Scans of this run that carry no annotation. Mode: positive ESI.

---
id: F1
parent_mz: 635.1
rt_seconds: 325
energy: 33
moz: [268.4, 321.4, 322.6, 323.4, 329.2, 339.3, 566.7, 573.4, 600.8, 603.6, 615.9, 616.9, 617.9, 618.7]
ab: [120, 73, 65, 63, 999, 43, 112, 53, 48, 136, 96, 311, 219, 69]

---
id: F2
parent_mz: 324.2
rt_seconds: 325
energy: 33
moz: [100.0, 113.0, 220.2, 221.4, 244.1, 259.2, 261.2, 262.2, 271.3, 277.3, 280.4, 287.4, 288.4, 291.2, 304.4, 305.4, 306.4, 307.4]
ab: [170, 89, 62, 72, 80, 59, 64, 76, 307, 58, 83, 175, 192, 146, 61, 496, 999, 218]

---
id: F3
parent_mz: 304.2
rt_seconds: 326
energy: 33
moz: [199.1, 286.3, 286.9]
ab: [236, 225, 999]

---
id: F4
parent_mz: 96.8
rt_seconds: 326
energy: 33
moz: [96.0, 96.9]
ab: [999, 151]

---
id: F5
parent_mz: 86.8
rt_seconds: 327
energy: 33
moz: [86.1, 86.9]
ab: [86, 999]

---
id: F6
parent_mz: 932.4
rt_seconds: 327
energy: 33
moz: [287.1, 313.4, 335.3, 485.4, 573.6, 591.4, 627.7, 647.5, 653.8, 667.7, 796.0, 877.7, 878.8, 895.8, 896.7, 897.6, 898.4, 913.6]
ab: [999, 147, 138, 69, 288, 620, 52, 79, 65, 66, 60, 200, 63, 264, 108, 62, 52, 61]

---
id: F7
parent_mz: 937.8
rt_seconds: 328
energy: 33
moz: [497.5, 519.5, 659.5, 660.6, 681.6, 682.6, 775.8]
ab: [42, 81, 515, 121, 999, 308, 86]

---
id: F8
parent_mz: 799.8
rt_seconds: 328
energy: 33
moz: [519.4, 520.6, 521.4, 522.5]
ab: [999, 311, 925, 274]

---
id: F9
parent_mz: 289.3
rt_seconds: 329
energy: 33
moz: [133.2, 135.1, 161.2, 179.2, 201.3, 215.3, 231.3, 233.3, 245.2, 271.3]
ab: [52, 58, 46, 47, 43, 81, 208, 55, 109, 999]

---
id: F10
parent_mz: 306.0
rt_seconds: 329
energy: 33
moz: [179.1, 205.3, 215.2, 231.3, 233.1, 271.3, 288.3, 289.3]
ab: [68, 81, 162, 68, 200, 523, 115, 999]

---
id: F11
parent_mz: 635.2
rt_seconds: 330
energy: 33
moz: [329.5]
ab: [999]

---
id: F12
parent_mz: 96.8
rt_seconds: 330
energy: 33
moz: [95.9, 97.0]
ab: [999, 198]

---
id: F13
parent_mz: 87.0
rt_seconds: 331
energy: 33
moz: [54.9, 69.0, 86.8]
ab: [1, 1, 999]

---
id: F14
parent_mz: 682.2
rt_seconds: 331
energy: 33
moz: [321.3, 401.4, 402.5, 403.4, 405.3, 419.1, 435.6, 463.6, 519.5, 520.6, 521.6, 557.7, 597.6, 614.4, 649.7, 650.9, 663.3, 664.5]
ab: [207, 134, 131, 147, 124, 238, 127, 125, 999, 717, 190, 108, 330, 144, 124, 189, 866, 570]

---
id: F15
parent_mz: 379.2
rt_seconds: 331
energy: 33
moz: [250.1, 361.2, 362.0]
ab: [999, 135, 893]

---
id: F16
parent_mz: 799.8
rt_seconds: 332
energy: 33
moz: [519.5, 520.4, 521.4, 522.6]
ab: [999, 239, 925, 214]

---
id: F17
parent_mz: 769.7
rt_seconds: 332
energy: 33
moz: [491.4, 492.5, 519.5, 520.5]
ab: [999, 196, 440, 106]

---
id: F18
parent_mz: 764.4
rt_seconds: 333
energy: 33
moz: [335.5, 567.6, 585.6, 729.6]
ab: [44, 166, 999, 46]

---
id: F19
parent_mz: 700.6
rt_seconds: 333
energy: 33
moz: [333.4, 357.3, 370.6, 429.3, 430.4, 681.4, 682.8, 683.5]
ab: [77, 236, 73, 491, 88, 97, 149, 999]

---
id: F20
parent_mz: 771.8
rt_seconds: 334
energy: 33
moz: [491.4, 492.5, 493.5, 519.5, 520.5]
ab: [999, 353, 55, 365, 146]

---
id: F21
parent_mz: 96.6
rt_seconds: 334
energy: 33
moz: [95.9, 97.1]
ab: [999, 184]

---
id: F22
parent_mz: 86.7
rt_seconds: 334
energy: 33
moz: [56.9, 70.0, 86.7]
ab: [1, 1, 999]

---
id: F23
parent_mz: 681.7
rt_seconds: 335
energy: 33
moz: [294.6, 369.5, 519.5, 520.7, 555.6, 565.4, 612.8, 613.9, 614.6, 635.4, 644.3, 646.0, 648.1, 649.2, 650.8, 662.7, 663.5, 664.6]
ab: [211, 244, 503, 238, 247, 234, 542, 215, 271, 315, 425, 269, 223, 504, 184, 412, 466, 999]

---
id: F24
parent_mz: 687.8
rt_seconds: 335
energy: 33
moz: [301.3, 302.3, 319.4, 320.3, 431.1]
ab: [254, 49, 999, 141, 59]

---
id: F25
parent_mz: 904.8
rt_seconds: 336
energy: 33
moz: [287.0, 575.7, 603.6, 605.2, 605.8, 626.9, 627.7, 629.7, 630.8, 631.7, 817.8, 843.8, 844.8, 867.9, 868.9, 869.8, 885.7, 886.8]
ab: [470, 267, 311, 359, 472, 281, 999, 675, 304, 360, 211, 815, 292, 412, 211, 346, 424, 403]

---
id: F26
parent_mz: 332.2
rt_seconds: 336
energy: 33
moz: [269.4, 313.3, 314.4, 315.2]
ab: [46, 118, 129, 999]

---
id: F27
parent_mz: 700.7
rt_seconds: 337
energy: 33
moz: [333.3, 357.2, 369.4, 370.5, 429.4, 430.4, 563.4, 646.5, 664.6, 681.6, 683.4]
ab: [324, 287, 95, 72, 420, 57, 122, 45, 54, 58, 999]

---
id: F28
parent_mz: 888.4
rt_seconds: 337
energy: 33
moz: [283.2, 284.1, 341.4, 595.6, 604.6, 626.8, 627.7, 631.5, 801.8, 818.8, 819.8, 829.7, 851.9, 852.8, 854.0, 868.8, 869.7, 870.7]
ab: [239, 55, 62, 63, 105, 125, 285, 70, 139, 59, 93, 99, 999, 764, 228, 75, 71, 50]

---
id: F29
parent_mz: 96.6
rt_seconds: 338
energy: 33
moz: [95.9, 97.0]
ab: [999, 124]

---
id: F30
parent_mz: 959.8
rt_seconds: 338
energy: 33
moz: [519.5, 681.6, 682.6, 797.7]
ab: [78, 999, 298, 59]

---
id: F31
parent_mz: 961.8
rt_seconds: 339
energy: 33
moz: [519.5, 681.5, 682.6, 683.6, 797.8]
ab: [54, 999, 368, 91, 48]

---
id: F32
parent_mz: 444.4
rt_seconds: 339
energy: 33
moz: [261.2, 427.2, 429.0]
ab: [114, 999, 44]

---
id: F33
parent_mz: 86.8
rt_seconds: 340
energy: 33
moz: [86.1, 86.9]
ab: [97, 999]

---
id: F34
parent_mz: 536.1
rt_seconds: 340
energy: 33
moz: [281.0, 298.2, 298.9, 415.1, 503.0, 519.0]
ab: [945, 54, 330, 44, 715, 999]

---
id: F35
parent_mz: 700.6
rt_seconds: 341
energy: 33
moz: [333.4, 357.4, 369.5, 370.5, 429.4, 664.5, 683.5]
ab: [186, 78, 97, 118, 159, 92, 999]

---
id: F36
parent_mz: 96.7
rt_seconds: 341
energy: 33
moz: [96.0, 97.0]
ab: [999, 161]

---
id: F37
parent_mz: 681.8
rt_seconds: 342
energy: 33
moz: [294.4, 385.5, 403.6, 405.4, 509.4, 519.4, 520.5, 613.4, 614.3, 631.6, 635.1, 645.6, 646.6, 649.4, 650.6, 662.9, 663.8, 664.7]
ab: [112, 100, 95, 168, 102, 999, 330, 146, 170, 83, 100, 175, 128, 236, 142, 197, 372, 381]

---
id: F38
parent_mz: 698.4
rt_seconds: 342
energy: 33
moz: [293.4, 294.3, 311.0, 367.3, 369.3, 370.5, 491.4, 549.8, 599.8, 645.8, 648.8, 662.9, 663.6, 664.6, 665.5, 678.9, 679.7, 680.6]
ab: [307, 117, 137, 135, 999, 268, 99, 125, 172, 259, 103, 164, 421, 83, 91, 195, 160, 248]

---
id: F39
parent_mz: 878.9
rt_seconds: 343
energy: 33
moz: [287.2, 576.8, 577.7, 578.7, 595.0, 595.6, 596.6, 597.7, 600.6, 601.7, 603.7, 604.6, 605.7, 817.6, 842.7, 843.8, 859.3, 860.1]
ab: [224, 272, 999, 337, 164, 236, 170, 408, 170, 244, 502, 285, 377, 394, 203, 161, 235, 450]

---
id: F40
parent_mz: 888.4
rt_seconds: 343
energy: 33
moz: [283.2, 284.3, 595.5, 604.7, 626.6, 627.7, 801.7, 819.7, 829.8, 851.9, 852.8, 853.9, 868.8, 869.8]
ab: [177, 42, 50, 87, 104, 207, 137, 101, 88, 999, 599, 47, 44, 60]

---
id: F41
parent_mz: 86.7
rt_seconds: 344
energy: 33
moz: [86.1, 87.0]
ab: [81, 999]

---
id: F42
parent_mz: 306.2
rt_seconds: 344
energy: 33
moz: [123.1, 179.2, 205.2, 215.3, 231.1, 233.1, 261.0, 271.3, 287.9, 289.2]
ab: [41, 55, 68, 157, 49, 220, 71, 386, 181, 999]

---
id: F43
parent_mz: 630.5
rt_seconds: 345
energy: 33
moz: [333.3, 335.3, 337.4, 595.6, 613.6]
ab: [46, 181, 63, 182, 999]

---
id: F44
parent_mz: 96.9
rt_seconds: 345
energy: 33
moz: [95.9, 96.8]
ab: [999, 206]

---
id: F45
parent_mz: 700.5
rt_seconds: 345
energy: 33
moz: [295.1, 333.3, 357.4, 369.4, 370.5, 429.3, 430.2, 646.9, 664.6, 681.4, 683.0, 683.7]
ab: [42, 424, 160, 112, 179, 218, 47, 53, 92, 80, 360, 999]

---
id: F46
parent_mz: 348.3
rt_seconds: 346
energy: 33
moz: [331.2]
ab: [999]

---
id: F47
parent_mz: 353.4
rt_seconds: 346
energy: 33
moz: [124.9, 179.2, 190.4, 217.0, 221.2, 227.0, 263.1, 279.6, 285.1, 310.4, 317.1, 321.4, 322.3, 324.8, 334.5, 335.5, 336.4, 337.4]
ab: [374, 405, 323, 491, 308, 497, 201, 345, 537, 430, 999, 502, 300, 242, 650, 969, 339, 880]

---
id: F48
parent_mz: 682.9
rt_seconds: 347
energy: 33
moz: [315.3, 367.4, 369.4, 411.4, 413.2, 614.6, 615.4, 625.9, 636.0, 636.9, 647.8, 649.5, 650.5, 651.4, 663.6, 665.0, 665.7, 667.7]
ab: [325, 201, 914, 270, 999, 152, 250, 206, 205, 151, 464, 209, 183, 291, 246, 771, 314, 192]

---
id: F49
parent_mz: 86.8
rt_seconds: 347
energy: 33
moz: [86.0, 86.9]
ab: [93, 999]

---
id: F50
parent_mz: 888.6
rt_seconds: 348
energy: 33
moz: [283.0, 284.1, 341.5, 595.8, 597.8, 604.8, 626.8, 627.7, 801.7, 819.8, 820.8, 851.9, 852.9, 854.0, 869.7, 870.7]
ab: [258, 80, 60, 60, 54, 49, 129, 211, 149, 95, 53, 999, 880, 421, 137, 53]

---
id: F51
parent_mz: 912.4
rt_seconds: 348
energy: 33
moz: [283.0, 284.1, 335.6, 595.7, 628.7, 629.7, 649.8, 650.8, 651.8, 654.8, 655.7, 657.0, 657.7, 659.6, 875.7, 876.8, 877.8, 893.6]
ab: [320, 67, 72, 66, 73, 103, 110, 561, 125, 97, 125, 142, 368, 248, 999, 491, 80, 93]

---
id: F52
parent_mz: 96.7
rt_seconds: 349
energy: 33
moz: [95.8, 97.0]
ab: [999, 217]

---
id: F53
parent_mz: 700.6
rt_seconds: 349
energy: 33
moz: [333.2, 357.3, 429.3, 430.3, 537.5, 631.5, 646.9, 664.4, 681.4, 682.9, 683.6]
ab: [728, 282, 647, 72, 55, 55, 42, 73, 121, 254, 999]

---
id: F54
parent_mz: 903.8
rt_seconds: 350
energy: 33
moz: [575.9, 602.7, 603.6, 605.5, 624.9, 625.7, 629.6, 631.7, 817.8, 842.3, 842.9, 843.8, 844.8, 867.7, 868.8, 883.6, 884.7, 885.7]
ab: [58, 60, 218, 97, 60, 302, 93, 72, 93, 439, 999, 639, 141, 225, 69, 168, 182, 213]

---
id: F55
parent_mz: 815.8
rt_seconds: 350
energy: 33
moz: [463.4, 467.4, 519.5, 520.5, 521.3, 535.5, 536.6, 607.5, 614.5, 628.5, 629.6, 630.6, 757.2, 778.7, 779.4, 780.3, 797.0, 797.8]
ab: [59, 44, 566, 418, 135, 346, 229, 58, 55, 48, 87, 116, 46, 66, 56, 90, 394, 999]

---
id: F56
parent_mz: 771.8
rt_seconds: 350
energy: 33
moz: [491.4, 493.5, 494.4, 519.4, 520.5]
ab: [42, 999, 205, 421, 100]

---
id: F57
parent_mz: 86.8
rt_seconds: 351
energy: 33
moz: [55.0, 69.0, 86.8]
ab: [1, 1, 999]

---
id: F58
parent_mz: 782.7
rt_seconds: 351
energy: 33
moz: [502.6, 506.9, 507.7, 509.8, 519.6, 520.6, 521.5, 537.6, 635.8, 655.5, 713.0, 721.6, 722.6, 733.2, 735.5, 757.6, 763.6, 766.1]
ab: [622, 130, 83, 146, 84, 217, 86, 124, 107, 97, 111, 999, 85, 100, 122, 93, 102, 93]

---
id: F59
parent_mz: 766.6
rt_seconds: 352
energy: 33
moz: [482.4, 483.5, 510.3, 569.7, 584.7, 587.6, 602.8, 731.6, 746.8, 747.7]
ab: [229, 48, 45, 157, 77, 999, 54, 44, 73, 52]

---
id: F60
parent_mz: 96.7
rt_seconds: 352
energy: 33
moz: [95.9, 97.0]
ab: [999, 157]

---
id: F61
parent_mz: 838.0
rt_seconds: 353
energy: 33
moz: [654.9, 656.0, 778.8, 779.8]
ab: [88, 51, 999, 423]

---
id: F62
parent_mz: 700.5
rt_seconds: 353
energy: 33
moz: [333.3, 357.3, 429.3, 682.9, 683.5]
ab: [41, 62, 113, 163, 999]

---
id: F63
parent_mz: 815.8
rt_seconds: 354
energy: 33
moz: [519.5, 520.3, 521.4, 535.6, 536.6, 630.1, 797.7]
ab: [112, 41, 57, 129, 96, 43, 999]

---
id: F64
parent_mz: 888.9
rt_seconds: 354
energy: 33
moz: [283.1, 597.7, 627.2, 627.8, 801.7, 819.7, 851.9, 853.1, 853.9]
ab: [108, 87, 67, 113, 91, 51, 144, 695, 999]

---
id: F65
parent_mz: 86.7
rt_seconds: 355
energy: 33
moz: [86.1, 86.9]
ab: [104, 999]

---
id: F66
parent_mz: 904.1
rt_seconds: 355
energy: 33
moz: [287.2, 565.4, 575.7, 603.7, 604.7, 605.7, 625.5, 626.6, 629.6, 817.5, 842.6, 843.7, 844.8, 867.9, 868.9, 884.7, 885.7, 886.9]
ab: [340, 301, 327, 716, 408, 491, 770, 381, 356, 342, 693, 587, 403, 576, 281, 471, 999, 330]

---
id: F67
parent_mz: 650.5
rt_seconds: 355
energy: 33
moz: [632.7]
ab: [999]

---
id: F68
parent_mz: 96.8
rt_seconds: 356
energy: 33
moz: [95.9, 96.9]
ab: [999, 180]

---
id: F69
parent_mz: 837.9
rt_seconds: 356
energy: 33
moz: [654.8, 778.8, 779.9]
ab: [79, 999, 345]

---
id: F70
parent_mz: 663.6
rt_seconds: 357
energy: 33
moz: [495.5, 551.4, 552.4, 607.5, 608.5]
ab: [78, 599, 54, 999, 84]

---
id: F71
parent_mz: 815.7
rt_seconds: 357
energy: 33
moz: [519.6, 629.7, 633.0, 726.9, 738.6, 797.2, 797.8]
ab: [44, 116, 62, 44, 79, 113, 999]

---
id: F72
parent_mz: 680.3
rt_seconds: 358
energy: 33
moz: [663.4]
ab: [999]

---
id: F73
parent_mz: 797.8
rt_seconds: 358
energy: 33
moz: [519.5, 520.5]
ab: [999, 207]

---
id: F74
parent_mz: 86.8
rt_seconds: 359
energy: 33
moz: [86.0, 87.0]
ab: [76, 999]

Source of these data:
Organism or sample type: Nicotiana tabacum
Material: leaf
Strain: White Burley
Method: LC-MS positive ion mode, Thermo LTQ
Project: M-CMV infected Nicotiana tabacum
Accession: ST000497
